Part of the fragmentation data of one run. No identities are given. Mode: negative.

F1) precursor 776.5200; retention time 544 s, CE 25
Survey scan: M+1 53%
strong (>30%): 269.2486 283.2400 327.2328
medium (5-30%): 140.0110 229.1959 253.2170 255.2332 279.2328 280.2361 281.2417 282.2475 284.2679 466.2928 716.5215
weak (<5%): 152.9950 196.0379 285.2699 303.2329 448.2802

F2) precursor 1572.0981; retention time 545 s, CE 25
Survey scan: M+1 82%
strong (>30%): 281.2485 303.2329 764.5237
medium (5-30%): 259.2432 329.2487 478.2946
weak (<5%): 78.9579 84.9462 140.0113 196.0380 255.2336 301.2244 304.2367 765.5198 788.5226

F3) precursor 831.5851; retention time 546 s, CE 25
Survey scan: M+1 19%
strong (>30%): 305.2487 306.2519 307.2550 771.5647
medium (5-30%): 255.2330 256.2363 257.2388 279.2330 280.2362 281.2419 282.2504 283.2545 308.2575 769.5581 770.5634
weak (<5%): 168.0425 258.2433 301.2111 481.3120 482.3175

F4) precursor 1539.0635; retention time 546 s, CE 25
strong (>30%): 279.2328 773.5341
medium (5-30%): 152.9951 283.2644
weak (<5%): 85.9477 279.1983 303.2301 307.2648 419.2575 511.3059 773.7000

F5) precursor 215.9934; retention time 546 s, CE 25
strong (>30%): 215.9930
weak (<5%): 144.0078

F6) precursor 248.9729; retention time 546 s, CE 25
strong (>30%): 248.9730
weak (<5%): 248.9112 249.0346 249.1496

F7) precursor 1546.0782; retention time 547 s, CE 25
strong (>30%): 255.2328 303.2328 738.5091 764.5233
medium (5-30%): 259.2440 281.2495 283.2437 301.2296 327.2327 452.2839 762.5071 788.5277
weak (<5%): 78.6773 140.0107 196.0375 325.2186 401.8102 478.2950

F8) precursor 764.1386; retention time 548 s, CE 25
strong (>30%): 281.2485 303.2328
medium (5-30%): 259.2430 478.2937
weak (<5%): 140.0112 196.0373 255.2331 329.2497

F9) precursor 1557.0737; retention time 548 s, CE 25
strong (>30%): 279.2321 281.2491 303.2334 304.2361 329.2487 330.2512 764.5215 765.5314 773.5358 790.5399 791.5418
medium (5-30%): 88.1922 140.0104 172.5745 196.0377 231.3559 255.2328 282.2531 283.2631 478.2937 491.9460 1374.1682

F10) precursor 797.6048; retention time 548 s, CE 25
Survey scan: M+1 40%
strong (>30%): 241.2171 288.2925 737.5837
medium (5-30%): 303.2340 466.2936
weak (<5%): 81.9529 168.0422 283.2637

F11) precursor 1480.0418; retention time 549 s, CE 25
strong (>30%): 255.2330 279.2329 281.2484 303.2328 714.5084 715.5108 764.5242 765.5275
medium (5-30%): 140.0110 256.2358 259.2428 280.2362 282.2522 301.2310 304.2360 329.2484 452.2781 478.2950
weak (<5%): 78.9579 196.0384 479.2962

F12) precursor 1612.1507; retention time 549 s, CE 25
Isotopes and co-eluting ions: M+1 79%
strong (>30%): 305.2485 768.5548
medium (5-30%): 255.2329 279.2332 281.2478 301.2259 480.3087 828.5823
weak (<5%): 85.3944 168.0417

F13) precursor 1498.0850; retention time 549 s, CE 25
strong (>30%): 255.2327 279.2328 714.5082
medium (5-30%): 452.2777
weak (<5%): 140.0108

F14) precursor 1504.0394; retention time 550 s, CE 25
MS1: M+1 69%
strong (>30%): 255.2325 279.2327 303.2328 327.2327 738.5084 764.5218 788.5240
medium (5-30%): 140.0112 196.0380 259.2427 281.2527 283.2653 301.2029 325.2177 436.2829 452.2757 478.2975 714.5096 746.5137
weak (<5%): 279.2664 329.2489 480.3106

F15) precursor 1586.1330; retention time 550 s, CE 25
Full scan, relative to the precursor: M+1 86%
strong (>30%): 255.2328 279.2330 305.2483 742.5386 768.5529
medium (5-30%): 78.8165 208.1519 301.2265 303.2335 330.2185 433.0545 480.3117 719.5759 828.5807 915.6074
weak (<5%): 76.5377 95.3604 100.1740 109.6234

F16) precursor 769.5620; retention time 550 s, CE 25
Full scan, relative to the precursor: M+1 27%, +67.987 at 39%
strong (>30%): 255.2328 279.2331 280.2363 305.2484 306.2519 769.5588
medium (5-30%): 168.0424 256.2362 281.2482 282.2524 481.3130
weak (<5%): 224.0690 303.2328 480.3111 507.3302

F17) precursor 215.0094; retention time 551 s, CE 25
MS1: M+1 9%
strong (>30%): 215.0093
weak (<5%): 215.0483 215.0582 215.1274

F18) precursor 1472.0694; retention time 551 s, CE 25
strong (>30%): 255.2328 279.2328 714.5082
medium (5-30%): 452.2784
weak (<5%): 140.0111

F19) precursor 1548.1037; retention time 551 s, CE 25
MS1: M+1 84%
strong (>30%): 255.2330 279.2325 281.2486 303.2328 714.5085 764.5240
medium (5-30%): 279.1981 301.2282 303.2716 329.2480 452.2789 478.2934
weak (<5%): 78.9579 87.6437 140.0107 259.2426 301.8048 304.2337 544.9974 765.5249 790.5264 849.3517

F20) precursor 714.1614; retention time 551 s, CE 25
strong (>30%): 255.2327 279.2327
medium (5-30%): 452.2782
weak (<5%): 140.0107

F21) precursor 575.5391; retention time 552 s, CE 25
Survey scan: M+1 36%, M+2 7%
strong (>30%): 529.5330
medium (5-30%): 266.2491 301.2247 499.5227
weak (<5%): 223.2071 240.2327 241.2164 244.2668 270.2806 282.2429 481.5103 497.5060 529.6259

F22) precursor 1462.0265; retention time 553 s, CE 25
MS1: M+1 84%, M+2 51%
strong (>30%): 279.2329 327.2329 714.5082 746.5137
medium (5-30%): 255.2329 280.2365 283.2430 418.2735 436.2831 452.2780 715.5143
weak (<5%): 82.9453 140.0108 196.0369 229.1955 301.2406 716.5081

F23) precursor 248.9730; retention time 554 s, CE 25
strong (>30%): 248.9729
weak (<5%): 249.0360 249.1495

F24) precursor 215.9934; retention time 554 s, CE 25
strong (>30%): 215.9930
weak (<5%): 144.0085

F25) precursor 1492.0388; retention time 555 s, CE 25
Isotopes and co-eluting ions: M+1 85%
strong (>30%): 255.2332 269.2489 279.2329 327.2328 714.5092 776.5240
medium (5-30%): 140.0110 283.2427 301.2159 452.2777 466.2950
weak (<5%): 78.9579 196.0371 229.1962 336.8143 448.2792 776.6895

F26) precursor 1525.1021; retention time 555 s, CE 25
strong (>30%): 279.2329 281.2486 740.5236 741.5263
medium (5-30%): 280.2362 282.2514 714.5106 715.5140
weak (<5%): 140.0109 255.2335 301.2365 478.2895 479.2979

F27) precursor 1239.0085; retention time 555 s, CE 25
strong (>30%): 279.2327 280.2365 714.5104 715.5094
medium (5-30%): 255.2328 256.2373 301.2332 452.2765
weak (<5%): 525.5717 609.2463 895.0081 1041.9309

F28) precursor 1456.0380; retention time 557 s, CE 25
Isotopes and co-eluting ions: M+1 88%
strong (>30%): 279.2327 740.5239
medium (5-30%): 255.2327 281.2483 714.5084
weak (<5%): 452.2792 478.2940

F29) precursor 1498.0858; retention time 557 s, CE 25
strong (>30%): 279.2328 740.5236
medium (5-30%): 255.2332 281.2483 478.2938 714.5084
weak (<5%): 140.0110

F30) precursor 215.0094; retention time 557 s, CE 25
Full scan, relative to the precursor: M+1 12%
strong (>30%): 215.0093
weak (<5%): 214.9606 215.0485 215.0577 215.1283

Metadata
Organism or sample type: Mus musculus
Acquired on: Thermo Q Exactive Plus Orbitrap
Genotype: wild type
Treatment: 24 h fasting, no NAC
Material: liver
Method: negative mode, reversed phase C18
Sample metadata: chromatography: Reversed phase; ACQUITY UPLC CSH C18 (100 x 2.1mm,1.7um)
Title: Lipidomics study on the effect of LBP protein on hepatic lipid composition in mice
